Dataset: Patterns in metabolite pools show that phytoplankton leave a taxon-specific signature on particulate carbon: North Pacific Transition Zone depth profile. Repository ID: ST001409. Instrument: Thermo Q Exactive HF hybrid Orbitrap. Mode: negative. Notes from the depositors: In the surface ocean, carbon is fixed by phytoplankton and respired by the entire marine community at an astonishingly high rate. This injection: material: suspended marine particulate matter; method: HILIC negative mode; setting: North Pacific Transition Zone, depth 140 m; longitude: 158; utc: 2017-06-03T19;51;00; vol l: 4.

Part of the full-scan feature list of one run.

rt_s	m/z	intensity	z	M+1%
1123	106.040	4.5e6	-	-
1123	107.035	1.7e6	-	-
1123	132.056	9.9e5	-	-
1123	145.051	7.0e5	-	-
1123	91.029	6.8e5	-	-
1123	148.051	5.3e5	-	-
1124	61.017	5.6e5	-	-
1124	60.983	1.0e6	-	-
1126	83.024	1.1e6	-	-
1128	96.959	5.0e6	-	-
1133	114.935	8.2e5	-	-
1133	125.899	5.2e5	-	-
1133	107.035	1.1e6	-	-
1136	61.017	9.9e5	-	-
1136	116.934	4.9e5	-	-
1137	60.967	1.5e6	-	-
1141	96.959	2.6e6	-	-
1144	123.901	1.2e6	-	-
1149	60.983	1.2e6	-	-
1149	61.001	8.3e5	-	-
1149	60.870	7.5e5	-	-
1151	76.990	1.7e6	-	-
1151	96.959	4.1e6	-	-
1151	134.981	1.3e6	-	-
1153	106.040	3.3e6	-	-
1153	60.967	1.2e6	-	-
1153	109.040	1.1e6	-	-
1153	61.017	8.4e5	-	-
1154	132.056	7.5e5	-	-
1154	91.029	5.7e5	-	-
1158	60.983	1.0e6	-	-
1161	145.051	5.5e5	-	-
1162	83.024	9.8e5	-	-
1163	107.035	1.2e6	-	-
1163	61.115	7.1e5	-	-
1164	90.970	1.8e6	-	-
1166	60.967	1.4e6	-	-
1166	61.017	7.6e5	-	-
1170	60.983	9.2e5	-	-
1173	125.899	5.7e5	-	-
1178	107.035	1.2e6	-	-
1178	61.001	9.1e5	-	-
1179	60.870	6.4e5	-	-
1179	68.013	6.4e5	-	-
1179	65.013	6.1e5	-	-
1179	136.051	5.2e5	-	-
1180	134.981	1.2e6	-	-
1185	102.988	1.2e6	-	-
1188	60.967	1.5e6	-	-
1189	60.983	1.2e6	-	-
1190	61.001	8.8e5	-	-
1195	76.990	1.8e6	-	-
1196	60.870	7.4e5	-	-
1198	60.983	1.1e6	-	-
1202	135.944	5.4e5	-	-
1203	98.966	2.8e6	-	-
1206	134.981	1.3e6	-	-
1207	132.056	7.0e5	-	-
1207	145.051	5.3e5	-	-
1208	61.017	1.2e6	-	-
1212	75.993	1.7e6	-	-
1212	60.983	1.1e6	-	-
1213	190.975	9.9e5	-	-
1216	60.967	1.4e6	-	-
1219	61.002	4.7e5	-	-
1225	62.996	7.2e6	-	-
1228	60.992	6.7e8	-	-
1233	61.018	5.4e5	-	-
1235	61.001	1.3e6	-	-
1238	60.967	1.4e6	-	-
1239	61.001	8.2e5	-	-
1243	60.870	7.5e5	-	-
1244	61.115	7.7e5	-	-
1246	60.008	2.6e6	-	-
1247	106.040	3.3e6	1	5
1247	91.029	7.4e5	-	-
1248	83.024	1.7e6	-	-
1248	107.035	1.4e6	-	-
1248	134.981	1.4e6	-	-
1248	80.964	1.2e6	-	-
1248	68.013	7.9e5	-	-
1248	145.051	6.5e5	-	-
1248	136.051	5.9e5	-	-
1248	92.024	5.3e5	-	-
1248	148.051	4.7e5	-	-
1251	132.983	4.6e6	-	-
1253	98.966	2.2e6	-	-
1258	61.995	9.7e6	-	-
1259	60.983	1.0e6	-	-
1261	60.870	8.5e5	-	-
1266	90.970	1.9e6	-	-
1267	60.967	1.2e6	-	-
1272	74.993	1.2e7	-	-
1275	145.051	5.0e5	-	-
1276	98.966	2.1e6	-	-
1278	60.967	1.3e6	-	-
1278	61.017	1.1e6	-	-
1279	60.982	8.9e5	-	-
1281	114.935	7.7e5	-	-
1286	60.967	1.3e6	-	-
1287	60.870	7.6e5	-	-
1289	98.966	2.1e6	-	-
1291	76.990	1.8e6	-	-
1291	145.051	8.7e5	-	-
1291	61.018	5.6e5	-	-
1292	134.981	1.4e6	-	-
1293	98.966	1.6e6	-	-
1296	60.967	1.3e6	-	-
1299	61.017	1.0e6	-	-
1299	60.983	1.0e6	-	-
1300	90.970	1.6e6	-	-
1301	122.035	4.8e5	-	-
1304	76.990	1.9e6	-	-
1313	60.983	1.1e6	-	-
